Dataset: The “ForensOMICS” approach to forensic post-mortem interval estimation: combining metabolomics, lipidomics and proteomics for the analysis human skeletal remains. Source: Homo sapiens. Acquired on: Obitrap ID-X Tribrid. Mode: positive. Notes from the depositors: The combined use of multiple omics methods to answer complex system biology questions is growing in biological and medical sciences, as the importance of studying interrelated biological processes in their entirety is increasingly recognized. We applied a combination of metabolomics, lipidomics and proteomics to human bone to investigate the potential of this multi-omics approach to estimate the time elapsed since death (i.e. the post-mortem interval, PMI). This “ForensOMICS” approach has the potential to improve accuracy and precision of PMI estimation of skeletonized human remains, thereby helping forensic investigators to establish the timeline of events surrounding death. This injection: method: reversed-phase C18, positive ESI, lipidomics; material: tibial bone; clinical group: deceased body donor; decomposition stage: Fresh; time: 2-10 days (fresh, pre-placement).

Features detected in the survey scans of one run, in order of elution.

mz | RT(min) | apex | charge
380.339 | 1.95 | 9.4e5 | 1
429.320 | 1.95 | 7.6e5 | -
716.438 | 1.99 | 2.9e6 | 1
1080.798 | 1.99 | 1.6e6 | -
1168.851 | 1.99 | 1.4e6 | 1
1084.657 | 1.99 | 1.3e6 | 1
551.346 | 1.99 | 1.2e6 | 2
902.128 | 1.99 | 1.0e6 | 2
832.636 | 1.99 | 9.7e5 | -
887.611 | 1.99 | 7.7e5 | -
1128.684 | 1.99 | 7.3e5 | -
1184.846 | 1.99 | 7.0e5 | -
358.296 | 2.00 | 2.8e6 | 1
672.412 | 2.00 | 2.6e6 | 1
996.605 | 2.00 | 1.7e6 | 1
1040.631 | 2.00 | 1.7e6 | 1
391.247 | 2.00 | 7.7e5 | -
946.153 | 2.00 | 6.8e5 | -
952.579 | 2.01 | 2.0e6 | 1
628.385 | 2.01 | 1.6e6 | 1
529.333 | 2.01 | 1.3e6 | 2
571.461 | 2.01 | 1.1e6 | -
775.485 | 2.01 | 8.8e5 | -
665.421 | 2.01 | 8.2e5 | -
728.589 | 2.01 | 7.8e5 | 1
412.323 | 2.01 | 7.3e5 | -
558.419 | 2.01 | 7.1e5 | -
418.354 | 2.01 | 6.9e5 | -
680.808 | 2.01 | 6.6e5 | -
502.349 | 2.01 | 6.5e5 | 2
908.552 | 2.06 | 2.0e6 | 1
854.584 | 2.06 | 1.0e6 | 1
422.385 | 2.06 | 9.9e5 | -
637.116 | 2.06 | 8.1e5 | -
731.460 | 2.06 | 8.1e5 | -
584.359 | 2.06 | 7.7e5 | 1
599.381 | 2.06 | 6.6e5 | -
523.336 | 2.06 | 6.5e5 | -
864.526 | 2.07 | 2.0e6 | 1
572.434 | 2.09 | 1.6e6 | -
651.122 | 2.10 | 7.7e5 | -
766.532 | 2.11 | 2.0e6 | 1
857.599 | 2.11 | 1.9e6 | -
820.501 | 2.11 | 1.9e6 | 1
814.577 | 2.11 | 1.7e6 | -
1036.772 | 2.11 | 1.6e6 | -
1124.824 | 2.11 | 1.5e6 | 1
836.590 | 2.11 | 1.3e6 | -
1080.798 | 2.11 | 1.3e6 | 1
810.558 | 2.11 | 1.2e6 | 1
1008.741 | 2.11 | 1.2e6 | -
1168.851 | 2.11 | 1.2e6 | -
395.278 | 2.11 | 1.2e6 | -
416.338 | 2.11 | 1.1e6 | 1
1052.767 | 2.11 | 1.0e6 | 1
1140.820 | 2.11 | 1.0e6 | -
353.270 | 2.11 | 9.9e5 | 1
1184.846 | 2.11 | 9.6e5 | 1
920.688 | 2.11 | 9.6e5 | 1
528.409 | 2.11 | 9.6e5 | 1
519.044 | 2.11 | 9.5e5 | -
902.127 | 2.11 | 9.2e5 | -
1096.794 | 2.11 | 8.9e5 | 1
993.749 | 2.11 | 8.6e5 | -
866.099 | 2.11 | 7.5e5 | -
722.506 | 2.12 | 2.2e6 | 1
776.475 | 2.12 | 1.6e6 | 1
393.263 | 2.12 | 1.0e6 | 1
924.141 | 2.12 | 7.9e5 | 2
406.281 | 2.13 | 9.9e5 | 1
436.401 | 2.14 | 6.5e5 | -
371.328 | 2.15 | 1.2e6 | 1
679.483 | 2.15 | 8.8e5 | -
614.485 | 2.19 | 3.4e6 | 1
634.454 | 2.19 | 2.4e6 | 1
678.480 | 2.19 | 2.1e6 | -
1168.851 | 2.19 | 1.3e6 | -
540.448 | 2.19 | 1.0e6 | 1
494.325 | 2.19 | 1.0e6 | 1
732.449 | 2.19 | 9.7e5 | -
1096.794 | 2.19 | 9.2e5 | -
688.423 | 2.19 | 8.6e5 | 1
584.474 | 2.19 | 8.4e5 | -
946.155 | 2.19 | 8.2e5 | -
776.574 | 2.19 | 8.2e5 | -
1009.744 | 2.19 | 7.2e5 | -
362.337 | 2.19 | 6.5e5 | -
793.066 | 2.19 | 6.5e5 | -
520.340 | 2.20 | 1.8e6 | 1
360.340 | 2.20 | 1.7e6 | -
590.427 | 2.20 | 1.6e6 | 1
448.292 | 2.20 | 1.0e6 | 1
820.600 | 2.20 | 7.2e5 | -
369.126 | 2.25 | 8.3e5 | -
414.184 | 2.25 | 7.9e5 | 1
546.401 | 2.26 | 1.6e6 | 1
688.522 | 2.28 | 1.6e6 | 1
730.569 | 2.28 | 1.4e6 | 1
502.375 | 2.28 | 1.3e6 | 1
672.527 | 2.28 | 1.3e6 | 1
